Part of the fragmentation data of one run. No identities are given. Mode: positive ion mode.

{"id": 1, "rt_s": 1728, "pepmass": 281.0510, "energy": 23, "peak_mz": [62.0414,79.9644,166.0980,281.0522], "intensity": [57,55,52,100]}

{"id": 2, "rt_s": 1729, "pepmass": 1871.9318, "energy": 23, "peak_mz": [165.1237,184.6057,187.8695,202.0658,202.0890,213.0426,385.3669,744.2394], "intensity": [54,48,64,83,100,53,58,55]}

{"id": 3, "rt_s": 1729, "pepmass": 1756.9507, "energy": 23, "peak_mz": [151.6467,171.5246,202.0890,371.5180,535.3664,611.9926,827.1681,885.9019,981.4379,1556.9042], "intensity": [54,59,100,55,55,63,57,60,70,60]}

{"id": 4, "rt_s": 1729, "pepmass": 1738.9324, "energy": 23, "peak_mz": [163.2817,230.0160,492.5977,493.6638,500.1541,669.1927,862.4001,982.7362,1095.0645,1113.3475], "intensity": [79,77,80,89,78,80,88,85,98,100]}

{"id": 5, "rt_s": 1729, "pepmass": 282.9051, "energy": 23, "peak_mz": [61.7521,129.4204,133.1694,145.5503,190.9868,192.4343], "intensity": [88,98,84,82,100,80]}

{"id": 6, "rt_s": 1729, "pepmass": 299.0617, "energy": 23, "peak_mz": [73.9026,77.9690,83.0817,255.3127], "intensity": [89,96,88,100]}

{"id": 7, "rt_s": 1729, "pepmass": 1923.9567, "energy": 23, "peak_mz": [158.4362,232.7012,470.7919,839.8239,1168.3519,1820.9734], "intensity": [77,100,81,89,83,86]}

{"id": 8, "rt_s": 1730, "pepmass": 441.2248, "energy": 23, "peak_mz": [93.0890,96.9077,102.0570,167.1928,243.1475,357.9916,361.8155,384.4014,441.2243], "intensity": [4,4,4,4,4,4,4,4,100]}

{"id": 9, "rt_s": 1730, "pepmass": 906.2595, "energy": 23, "peak_mz": [119.0963,146.8525,239.0951,355.0702,429.0885], "intensity": [30,29,41,62,100]}

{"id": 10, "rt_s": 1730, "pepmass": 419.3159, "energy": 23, "peak_mz": [52.0355,66.0157,88.0945,166.0803,202.0658,350.8928,355.2220], "intensity": [56,57,58,59,100,66,65]}

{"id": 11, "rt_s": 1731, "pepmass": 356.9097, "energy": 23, "peak_mz": [53.1216,71.8455,72.1535,91.1956,100.6882,103.0013,161.2294,273.3851,306.9058], "intensity": [100,84,93,98,94,92,90,93,80]}

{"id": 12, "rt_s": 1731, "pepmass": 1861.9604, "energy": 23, "peak_mz": [154.9738,254.8411,314.1218,355.4118,363.4015,365.0018,612.4023,787.4139,902.9479,1830.1647], "intensity": [65,77,100,78,87,72,80,76,72,84]}

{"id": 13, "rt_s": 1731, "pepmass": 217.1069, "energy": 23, "peak_mz": [67.9334,143.0814,147.1759,155.0706,196.0485,217.1070], "intensity": [18,18,20,38,16,100]}

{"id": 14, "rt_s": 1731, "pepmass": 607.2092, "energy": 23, "peak_mz": [164.8605,260.2903,285.7022,326.2701], "intensity": [82,85,88,100]}

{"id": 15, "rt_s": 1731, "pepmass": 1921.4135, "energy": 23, "peak_mz": [151.8091,206.7674,266.4488,339.1817,393.4111,414.5090,1125.7231,1618.6008,1725.1211,1745.1615], "intensity": [88,82,98,82,86,83,83,87,100,96]}

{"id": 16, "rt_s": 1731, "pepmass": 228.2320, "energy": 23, "peak_mz": [69.9660,80.9919,124.8751,178.8169,197.9835,202.0891,228.2328], "intensity": [21,23,23,22,23,44,100]}

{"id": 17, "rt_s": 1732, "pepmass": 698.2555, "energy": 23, "peak_mz": [123.0089,127.1503,195.9348,221.0854,239.0948,264.7665,295.1027,369.1221,443.7936], "intensity": [48,47,43,54,100,60,75,49,52]}

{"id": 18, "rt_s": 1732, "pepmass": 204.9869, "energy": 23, "peak_mz": [88.9779,134.0475,186.1463,204.9865], "intensity": [12,12,11,100]}

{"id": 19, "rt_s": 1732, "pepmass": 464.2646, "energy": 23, "peak_mz": [51.0353,97.1278,146.9176,202.0658,333.8273,375.3769], "intensity": [58,59,57,100,55,63]}

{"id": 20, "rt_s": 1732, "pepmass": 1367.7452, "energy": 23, "peak_mz": [200.0611,303.0841,423.1017,508.5651,575.6793], "intensity": [97,93,99,94,100]}

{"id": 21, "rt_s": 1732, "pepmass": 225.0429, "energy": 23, "peak_mz": [128.9441,197.8527,225.0426], "intensity": [52,55,100]}

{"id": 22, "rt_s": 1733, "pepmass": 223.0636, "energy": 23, "peak_mz": [50.3251,69.5145,102.1632,107.2488,110.3659,146.5590,149.5359,167.7888,223.0636], "intensity": [15,14,15,15,14,14,15,13,100]}

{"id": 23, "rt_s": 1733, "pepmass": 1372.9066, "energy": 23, "peak_mz": [202.0891,211.1196,281.8249,374.6663,1043.1914], "intensity": [100,71,59,71,67]}

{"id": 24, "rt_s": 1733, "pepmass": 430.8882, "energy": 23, "peak_mz": [55.0292,69.8950,115.0462,361.0270], "intensity": [28,28,23,100]}

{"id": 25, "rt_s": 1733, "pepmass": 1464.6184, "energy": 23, "peak_mz": [202.0890,268.9518,421.8495,669.3900,765.4163,932.8462,1125.6335,1144.1123], "intensity": [100,54,72,61,65,65,69,74]}

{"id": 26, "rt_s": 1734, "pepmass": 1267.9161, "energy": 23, "peak_mz": [202.0890,271.5624,357.7397,375.3459], "intensity": [100,70,73,81]}

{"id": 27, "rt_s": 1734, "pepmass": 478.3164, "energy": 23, "peak_mz": [86.8937,235.7978,280.0654,444.3271], "intensity": [81,100,85,87]}

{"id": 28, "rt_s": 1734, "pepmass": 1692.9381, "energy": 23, "peak_mz": [186.1370,202.0891,297.1788,1105.7897], "intensity": [66,100,50,54]}

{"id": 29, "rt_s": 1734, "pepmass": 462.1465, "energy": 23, "peak_mz": [50.5490,50.8503,53.3795,54.3678,86.4280,136.2103,167.4132,192.7177,202.0658,306.2512], "intensity": [51,50,51,56,58,58,54,50,100,51]}

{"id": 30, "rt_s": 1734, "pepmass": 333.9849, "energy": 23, "peak_mz": [63.0182,64.9093,127.0471,139.1168,188.9471,204.0266,228.0374,301.9659], "intensity": [71,73,65,64,79,100,72,73]}

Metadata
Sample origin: Homo sapiens
Instrument: Thermo Orbitrap Exploris 240
Time: 48 hours post infection
Strain: HFF-hTERT fibroblasts
Treatment: mock infection
Material: cultured fibroblast cells
Sample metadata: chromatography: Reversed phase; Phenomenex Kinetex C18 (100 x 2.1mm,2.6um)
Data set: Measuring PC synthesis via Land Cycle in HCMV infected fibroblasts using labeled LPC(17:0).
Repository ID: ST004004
